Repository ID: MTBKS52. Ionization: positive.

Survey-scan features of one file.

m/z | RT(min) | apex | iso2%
112.970 | 12.70 | 6.1e0 | -
137.976 | 12.71 | 7.1e0 | -
243.882 | 12.72 | 2.2e1 | -
130.016 | 12.72 | 7.1e0 | -
145.958 | 12.73 | 2.0e1 | -
128.955 | 12.73 | 1.8e1 | -
158.000 | 12.74 | 1.8e1 | -
124.959 | 12.74 | 6.0e0 | -
138.983 | 12.75 | 7.1e0 | -
127.968 | 12.75 | 5.6e0 | -
141.967 | 12.76 | 3.6e1 | -
115.969 | 12.76 | 2.6e1 | -
186.975 | 12.77 | 3.1e1 | -
101.516 | 12.77 | 1.0e1 | -
140.996 | 12.78 | 3.5e1 | -
158.964 | 12.79 | 4.7e1 | -
165.993 | 12.79 | 1.6e1 | -
100.963 | 12.79 | 6.1e0 | -
282.912 | 12.79 | 6.1e0 | -
137.969 | 12.80 | 1.5e1 | -
165.988 | 12.81 | 2.0e1 | -
117.964 | 12.81 | 1.1e1 | -
213.891 | 12.81 | 6.9e0 | -
128.960 | 12.83 | 1.4e1 | -
101.017 | 12.83 | 8.1e0 | -
149.022 | 12.85 | 1.5e1 | -
301.126 | 12.85 | 1.1e1 | -
111.526 | 12.87 | 3.5e1 | -
154.970 | 12.87 | 1.4e1 | -
340.343 | 12.88 | 2.9e1 | -
184.981 | 12.89 | 3.9e1 | -
101.077 | 12.89 | 1.9e1 | -
128.956 | 12.89 | 1.1e1 | -
158.001 | 12.90 | 2.3e1 | -
137.965 | 12.90 | 8.1e0 | -
108.967 | 12.90 | 7.1e0 | -
223.989 | 12.92 | 1.9e1 | -
178.994 | 12.92 | 1.3e1 | -
489.244 | 12.93 | 1.3e1 | -
338.263 | 12.94 | 3.5e1 | -
565.150 | 12.94 | 1.6e1 | -
817.436 | 12.94 | 9.1e0 | -
531.231 | 12.95 | 3.3e1 | -
145.956 | 12.95 | 1.7e1 | -
509.252 | 12.96 | 3.6e1 | -
241.885 | 12.96 | 2.1e1 | -
100.013 | 12.97 | 1.2e1 | -
143.960 | 12.99 | 4.1e1 | -
165.987 | 12.99 | 2.0e1 | -
143.963 | 13.00 | 5.0e1 | -
340.351 | 13.00 | 2.8e1 | -
101.514 | 13.00 | 1.2e1 | -
111.522 | 13.01 | 4.2e1 | -
128.959 | 13.01 | 1.5e1 | -
114.017 | 13.01 | 1.0e1 | -
243.877 | 13.02 | 2.3e1 | -
340.342 | 13.03 | 3.3e1 | -
158.961 | 13.03 | 2.4e1 | -
840.430 | 13.03 | 8.1e0 | -
245.877 | 13.04 | 1.0e1 | -
183.965 | 13.05 | 8.1e0 | -
101.509 | 13.07 | 8.1e0 | -
101.012 | 13.07 | 8.1e0 | -
186.979 | 13.07 | 3.1e1 | -
142.991 | 13.07 | 1.8e1 | -
284.904 | 13.08 | 1.4e1 | -
140.997 | 13.09 | 3.2e1 | -
108.967 | 13.09 | 8.1e0 | -
100.018 | 13.10 | 1.6e1 | -
113.019 | 13.11 | 2.5e1 | -
243.887 | 13.12 | 2.4e1 | -
158.005 | 13.12 | 1.9e1 | -
112.522 | 13.14 | 2.6e1 | -
112.518 | 13.15 | 2.4e1 | -
154.968 | 13.15 | 1.9e1 | -
223.981 | 13.15 | 1.5e1 | -
137.966 | 13.16 | 1.4e1 | -
158.001 | 13.17 | 1.2e1 | -
101.012 | 13.17 | 8.1e0 | -
138.981 | 13.17 | 8.1e0 | -
186.974 | 13.19 | 2.7e1 | -
102.514 | 13.19 | 6.1e0 | -
117.966 | 13.21 | 1.6e1 | -
163.992 | 13.21 | 6.1e0 | -
117.960 | 13.22 | 1.1e1 | -
145.956 | 13.23 | 2.1e1 | -
839.421 | 13.23 | 1.2e1 | -
149.026 | 13.23 | 1.1e1 | -
457.200 | 13.24 | 1.1e1 | -
418.234 | 13.25 | 7.1e0 | -
337.261 | 13.26 | 4.1e1 | -
141.973 | 13.28 | 5.0e1 | -
102.131 | 13.28 | 6.1e0 | -
245.861 | 13.28 | 1.2e1 | -
144.984 | 13.28 | 1.1e1 | -
158.962 | 13.29 | 3.1e1 | -
167.989 | 13.29 | 8.1e0 | -
593.074 | 13.29 | 5.4e0 | -
101.077 | 13.30 | 1.9e1 | -
338.263 | 13.30 | 1.3e1 | -
140.998 | 13.32 | 4.2e1 | -
153.956 | 13.32 | 6.4e0 | -
284.906 | 13.33 | 1.7e1 | -
130.011 | 13.33 | 7.1e0 | -
143.961 | 13.34 | 5.4e1 | -
186.973 | 13.34 | 3.5e1 | -
244.880 | 13.34 | 8.5e0 | -
115.969 | 13.34 | 3.2e1 | -
340.331 | 13.34 | 1.3e1 | -
113.519 | 13.34 | 6.1e0 | -
337.255 | 13.35 | 3.7e1 | -
113.968 | 13.35 | 2.1e1 | -
184.985 | 13.36 | 5.9e1 | -
165.987 | 13.37 | 2.3e1 | -
142.989 | 13.37 | 1.5e1 | -
145.956 | 13.39 | 2.4e1 | -
313.888 | 13.39 | 1.1e1 | -
178.996 | 13.39 | 9.1e0 | -
113.019 | 13.41 | 3.4e1 | -
114.022 | 13.41 | 7.1e0 | -
110.021 | 13.42 | 2.4e1 | -
839.398 | 13.42 | 1.0e1 | -
149.030 | 13.42 | 7.8e0 | -
101.075 | 13.43 | 1.6e1 | -
156.988 | 13.44 | 1.2e1 | -
141.974 | 13.45 | 5.4e1 | -
101.511 | 13.45 | 1.5e1 | -
143.965 | 13.46 | 4.7e1 | -
112.522 | 13.46 | 3.1e1 | -
111.127 | 13.46 | 1.3e1 | -
100.966 | 13.46 | 1.1e1 | -
258.868 | 13.46 | 6.5e0 | -
293.877 | 13.46 | 5.6e0 | -
137.965 | 13.47 | 9.8e0 | -
145.960 | 13.50 | 2.4e1 | -
144.980 | 13.50 | 1.6e1 | -
101.073 | 13.50 | 2.1e1 | -
114.020 | 13.50 | 1.1e1 | -
140.960 | 13.53 | 1.5e1 | -
117.961 | 13.54 | 1.1e1 | -
290.603 | 13.55 | 2.3e1 | -
101.969 | 13.55 | 6.1e0 | -
223.984 | 13.56 | 2.1e1 | -
101.076 | 13.56 | 1.6e1 | -
540.152 | 13.57 | 2.5e1 | -
473.224 | 13.57 | 1.4e1 | -
154.962 | 13.57 | 1.1e1 | -
158.004 | 13.57 | 9.1e0 | -
111.121 | 13.58 | 8.2e0 | -
641.070 | 13.59 | 1.5e1 | -
145.955 | 13.60 | 2.8e1 | -
165.991 | 13.60 | 1.7e1 | -
142.989 | 13.60 | 1.7e1 | -
117.964 | 13.60 | 9.1e0 | -
466.236 | 13.61 | 4.1e1 | -
100.015 | 13.61 | 1.7e1 | -
100.967 | 13.61 | 7.1e0 | -
188.976 | 13.61 | 7.1e0 | -
506.227 | 13.61 | 4.6e1 | -
965.449 | 13.61 | 3.2e1 | -
537.157 | 13.61 | 2.6e1 | -
110.022 | 13.61 | 2.2e1 | -
304.963 | 13.61 | 2.2e1 | -
300.964 | 13.61 | 1.5e1 | -
491.133 | 13.61 | 6.1e0 | -
302.966 | 13.62 | 4.6e1 | -
270.086 | 13.62 | 4.1e1 | -
186.979 | 13.62 | 3.1e1 | -
182.963 | 13.62 | 2.8e1 | -
300.971 | 13.62 | 1.9e1 | -
685.075 | 13.62 | 1.3e1 | -
542.166 | 13.62 | 1.1e1 | -
137.966 | 13.63 | 1.4e1 | -
467.235 | 13.63 | 1.0e1 | -
682.071 | 13.63 | 7.1e0 | -
541.152 | 13.64 | 4.7e1 | -
313.247 | 13.65 | 2.3e1 | -
271.092 | 13.65 | 2.2e1 | -
1021.375 | 13.65 | 1.5e1 | -
144.985 | 13.65 | 1.3e1 | -
290.595 | 13.66 | 2.9e1 | -
138.978 | 13.66 | 7.1e0 | -
140.995 | 13.67 | 3.8e1 | -
608.569 | 13.67 | 6.1e0 | -
101.073 | 13.67 | 1.9e1 | -
137.969 | 13.67 | 1.0e1 | -
271.085 | 13.68 | 2.1e1 | -
113.022 | 13.69 | 3.0e1 | -
182.961 | 13.70 | 3.1e1 | -
223.985 | 13.70 | 2.1e1 | -
128.953 | 13.70 | 9.1e0 | -
185.991 | 13.70 | 7.1e0 | -
839.443 | 13.71 | 1.2e1 | -
110.027 | 13.72 | 1.7e1 | -
313.903 | 13.72 | 1.5e1 | -
101.512 | 13.72 | 1.4e1 | -
114.018 | 13.72 | 1.1e1 | -
124.968 | 13.72 | 6.7e0 | -
241.881 | 13.72 | 1.9e1 | -
113.969 | 13.74 | 1.7e1 | -
